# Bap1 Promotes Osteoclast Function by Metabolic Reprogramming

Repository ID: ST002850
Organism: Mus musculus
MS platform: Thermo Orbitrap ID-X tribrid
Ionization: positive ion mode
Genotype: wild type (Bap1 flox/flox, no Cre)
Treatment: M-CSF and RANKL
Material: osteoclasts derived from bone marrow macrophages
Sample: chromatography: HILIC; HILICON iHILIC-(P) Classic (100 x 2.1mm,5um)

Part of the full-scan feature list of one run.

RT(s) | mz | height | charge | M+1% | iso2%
18 | 604.385 | 3.5e5 | 1 | 39 | 8
21 | 92.037 | 8.4e5 | 1 | 5 | -
21 | 212.095 | 5.1e5 | - | - | -
25 | 144.982 | 3.3e5 | - | - | -
31 | 92.037 | 8.2e5 | - | - | -
35 | 92.037 | 7.8e5 | - | - | -
35 | 144.982 | 2.9e5 | - | - | -
40 | 92.037 | 8.1e5 | - | - | -
40 | 122.096 | 3.7e5 | - | - | -
40 | 124.087 | 2.4e5 | - | - | -
50 | 884.543 | 1.1e6 | 1 | 56 | -
50 | 886.558 | 1.0e6 | 1 | 62 | -
50 | 492.324 | 5.9e5 | 1 | 31 | -
50 | 792.575 | 5.3e5 | 1 | 51 | -
50 | 862.558 | 4.4e5 | 1 | 46 | -
50 | 860.543 | 4.4e5 | 1 | 55 | -
51 | 838.559 | 2.6e6 | 1 | 47 | -
51 | 836.543 | 1.3e6 | 1 | 55 | -
51 | 330.246 | 9.1e5 | 1 | 16 | -
51 | 812.544 | 7.8e5 | 1 | 49 | -
51 | 766.559 | 5.9e5 | 1 | 39 | -
51 | 814.559 | 4.9e5 | 1 | 50 | -
51 | 356.262 | 4.3e5 | 1 | 18 | -
51 | 790.559 | 4.3e5 | 1 | 47 | -
51 | 358.277 | 3.7e5 | 1 | 17 | -
51 | 339.289 | 2.7e5 | 1 | 19 | -
51 | 385.274 | 2.1e5 | - | - | -
53 | 904.590 | 1.5e6 | 1 | 48 | 15
53 | 902.575 | 7.1e5 | 1 | 53 | -
53 | 92.037 | 6.7e5 | - | - | -
53 | 788.544 | 3.5e5 | 1 | 47 | -
53 | 876.559 | 2.3e5 | 1 | 57 | -
55 | 367.132 | 1.4e6 | 1 | 18 | -
55 | 344.254 | 6.9e5 | 1 | 19 | -
55 | 358.270 | 5.3e5 | 1 | 21 | -
55 | 359.164 | 5.0e5 | - | - | -
55 | 378.239 | 3.2e5 | - | - | -
56 | 309.127 | 6.0e5 | - | - | -
56 | 305.153 | 5.9e5 | - | - | -
56 | 718.414 | 5.2e5 | 1 | 44 | -
56 | 475.292 | 4.2e5 | - | - | -
56 | 339.137 | 3.7e5 | - | - | -
56 | 441.307 | 3.6e5 | - | - | -
56 | 415.292 | 3.3e5 | - | - | -
56 | 330.239 | 3.2e5 | - | - | -
56 | 362.211 | 2.7e5 | - | - | -
56 | 486.329 | 2.5e5 | - | - | -
56 | 512.344 | 2.2e5 | 1 | 28 | -
58 | 789.451 | 3.7e6 | 1 | 40 | 12
58 | 323.109 | 3.2e6 | - | - | -
58 | 150.058 | 1.1e6 | - | - | -
58 | 316.223 | 6.7e5 | - | - | -
58 | 526.314 | 6.4e5 | 1 | 28 | -
58 | 346.234 | 5.0e5 | - | - | -
58 | 245.186 | 4.3e5 | - | - | -
58 | 449.243 | 3.7e5 | - | - | -
58 | 325.105 | 2.6e5 | - | - | -
58 | 619.345 | 2.1e5 | - | - | -
60 | 226.180 | 7.8e5 | - | - | -
60 | 394.180 | 4.9e5 | - | - | -
60 | 302.171 | 3.7e5 | - | - | -
60 | 244.191 | 3.1e5 | - | - | -
60 | 360.195 | 2.3e5 | - | - | -
60 | 387.260 | 2.3e5 | - | - | -
61 | 531.408 | 1.1e8 | 1 | 34 | 5
61 | 419.229 | 1.8e7 | 1 | 21 | 2
61 | 680.480 | 8.0e6 | 1 | 42 | 12
61 | 750.543 | 6.2e6 | 1 | 54 | 20
61 | 724.528 | 4.9e6 | 1 | 53 | 12
61 | 564.429 | 3.7e6 | - | - | -
61 | 748.528 | 2.7e6 | 1 | 50 | -
61 | 663.454 | 2.6e6 | 1 | 48 | -
61 | 792.554 | 2.4e6 | 1 | 47 | -
61 | 766.538 | 2.4e6 | 1 | 51 | -
61 | 768.554 | 2.2e6 | 1 | 46 | -
61 | 670.468 | 2.1e6 | - | - | -
61 | 790.538 | 1.8e6 | 1 | 54 | -
61 | 288.192 | 1.7e6 | 1 | 13 | -
61 | 764.523 | 1.7e6 | 1 | 52 | -
61 | 774.543 | 1.5e6 | 1 | 56 | -
61 | 776.559 | 1.5e6 | 1 | 45 | -
61 | 794.569 | 1.2e6 | 1 | 68 | -
61 | 173.478 | 1.2e6 | - | - | -
61 | 589.461 | 1.2e6 | - | - | -
61 | 332.218 | 1.1e6 | 1 | 20 | -
61 | 740.523 | 1.1e6 | 1 | 52 | -
61 | 342.239 | 9.1e5 | - | - | -
61 | 778.574 | 8.9e5 | 1 | 36 | -
61 | 722.512 | 7.7e5 | - | - | -
61 | 660.372 | 7.5e5 | - | - | -
61 | 604.385 | 6.1e5 | 1 | 61 | -
61 | 413.276 | 6.1e5 | 1 | 17 | -
61 | 366.202 | 5.9e5 | - | - | -
61 | 231.170 | 5.8e5 | - | - | -
61 | 429.271 | 4.8e5 | - | - | -
61 | 399.260 | 4.7e5 | - | - | -
61 | 484.313 | 4.4e5 | - | - | -
61 | 407.229 | 3.5e5 | - | - | -
61 | 764.559 | 2.9e5 | - | - | -
61 | 738.544 | 2.8e5 | - | - | -
61 | 439.292 | 2.6e5 | - | - | -
61 | 500.308 | 2.4e5 | - | - | -
61 | 742.539 | 2.3e5 | - | - | -
61 | 716.523 | 2.2e5 | 1 | 71 | -
61 | 804.590 | 2.1e5 | - | - | -
63 | 302.208 | 4.5e6 | 1 | 16 | -
63 | 371.316 | 1.8e6 | 1 | 25 | -
63 | 338.213 | 1.8e6 | 2 | 35 | -
63 | 315.253 | 1.4e6 | - | - | -
63 | 408.293 | 1.1e6 | - | - | -
63 | 373.245 | 1.1e6 | 1 | 19 | -
63 | 403.255 | 1.0e6 | - | - | -
63 | 512.504 | 9.0e5 | - | - | -
63 | 318.202 | 7.3e5 | - | - | -
63 | 724.424 | 6.6e5 | - | - | -
63 | 675.419 | 5.3e5 | 1 | 43 | -
63 | 432.233 | 4.8e5 | - | - | -
63 | 171.113 | 3.6e5 | - | - | -
63 | 456.282 | 3.3e5 | - | - | -
63 | 425.276 | 2.8e5 | - | - | -
63 | 332.280 | 2.6e5 | - | - | -
63 | 496.313 | 2.5e5 | - | - | -
63 | 393.213 | 2.5e5 | - | - | -
63 | 328.223 | 2.2e5 | - | - | -
63 | 373.732 | 2.1e5 | - | - | -
65 | 415.212 | 2.3e7 | 1 | 25 | 3
65 | 432.238 | 2.0e7 | 1 | 26 | 4
65 | 393.286 | 4.4e6 | 1 | 21 | -
65 | 376.259 | 1.7e6 | - | - | -
65 | 119.086 | 7.9e5 | - | - | -
65 | 281.138 | 5.9e5 | - | - | -
65 | 460.269 | 5.5e5 | - | - | -
65 | 474.268 | 4.5e5 | - | - | -
65 | 113.060 | 3.8e5 | - | - | -
65 | 389.240 | 3.7e5 | - | - | -
65 | 397.201 | 3.3e5 | - | - | -
65 | 295.118 | 3.1e5 | - | - | -
65 | 522.304 | 2.7e5 | - | - | -
65 | 536.212 | 2.1e5 | - | - | -
66 | 834.600 | 2.6e6 | 1 | 48 | -
66 | 832.585 | 1.7e6 | 1 | 47 | -
66 | 836.615 | 1.7e6 | 1 | 55 | 26
66 | 387.180 | 1.5e6 | 1 | 23 | -
66 | 792.590 | 1.2e6 | 1 | 49 | -
66 | 404.207 | 1.1e6 | - | - | -
66 | 820.621 | 9.1e5 | 1 | 56 | -
66 | 654.382 | 6.0e5 | 1 | 46 | -
66 | 556.303 | 5.9e5 | 1 | 28 | -
66 | 359.229 | 5.2e5 | 1 | 16 | -
66 | 856.584 | 4.5e5 | 1 | 49 | -
66 | 554.288 | 4.5e5 | 1 | 35 | -
66 | 173.479 | 4.4e5 | - | - | -
66 | 804.554 | 4.1e5 | 1 | 44 | -
66 | 854.569 | 3.9e5 | 1 | 66 | -
66 | 830.570 | 3.8e5 | 1 | 47 | -
66 | 780.590 | 2.9e5 | 1 | 45 | -
66 | 858.600 | 2.4e5 | 1 | 49 | -
66 | 520.277 | 2.4e5 | - | - | -
68 | 760.585 | 1.3e7 | 1 | 46 | 13
68 | 782.569 | 1.2e7 | 1 | 46 | -
68 | 808.585 | 9.6e6 | 1 | 52 | -
68 | 732.554 | 9.4e6 | 1 | 45 | 20
68 | 758.570 | 6.5e6 | 1 | 47 | -
68 | 786.601 | 5.3e6 | 1 | 44 | 11
68 | 810.600 | 5.1e6 | 1 | 54 | 13
68 | 806.569 | 4.1e6 | 1 | 53 | -
68 | 794.606 | 3.6e6 | 1 | 56 | 12
68 | 780.554 | 2.1e6 | 1 | 51 | -
68 | 768.590 | 2.0e6 | 1 | 44 | 13
68 | 730.538 | 1.8e6 | 1 | 37 | -
68 | 746.570 | 1.5e6 | 1 | 50 | 14
68 | 766.575 | 1.5e6 | 1 | 49 | -
68 | 470.297 | 1.3e6 | 1 | 26 | -
68 | 530.288 | 1.3e6 | 1 | 40 | -
68 | 704.523 | 1.1e6 | 1 | 50 | -
68 | 756.554 | 1.1e6 | 1 | 47 | -
68 | 240.181 | 9.4e5 | - | - | -
68 | 720.554 | 7.0e5 | 1 | 39 | -
68 | 818.606 | 6.8e5 | 1 | 53 | -
68 | 718.538 | 6.7e5 | 1 | 44 | -
68 | 746.606 | 6.6e5 | 1 | 48 | -
68 | 272.258 | 6.1e5 | 1 | 18 | -
68 | 754.538 | 5.8e5 | 1 | 48 | -
68 | 772.585 | 5.7e5 | 1 | 63 | -
68 | 796.585 | 4.8e5 | 1 | 53 | -
68 | 744.554 | 4.4e5 | 1 | 44 | -
68 | 744.590 | 3.8e5 | 1 | 50 | -
68 | 790.574 | 3.5e5 | 1 | 35 | -
68 | 778.539 | 3.0e5 | 1 | 47 | -
68 | 84.509 | 3.0e5 | - | - | -
68 | 472.277 | 2.8e5 | - | - | -
68 | 228.196 | 2.6e5 | - | - | -
68 | 822.600 | 2.6e5 | - | - | -
68 | 86.952 | 2.4e5 | - | - | -
68 | 486.292 | 2.4e5 | - | - | -
68 | 281.161 | 2.3e5 | - | - | -
68 | 728.523 | 2.3e5 | - | - | -
68 | 770.568 | 2.2e5 | 1 | 70 | -
68 | 820.585 | 2.1e5 | 1 | 53 | -
68 | 740.559 | 2.1e5 | 1 | 47 | -
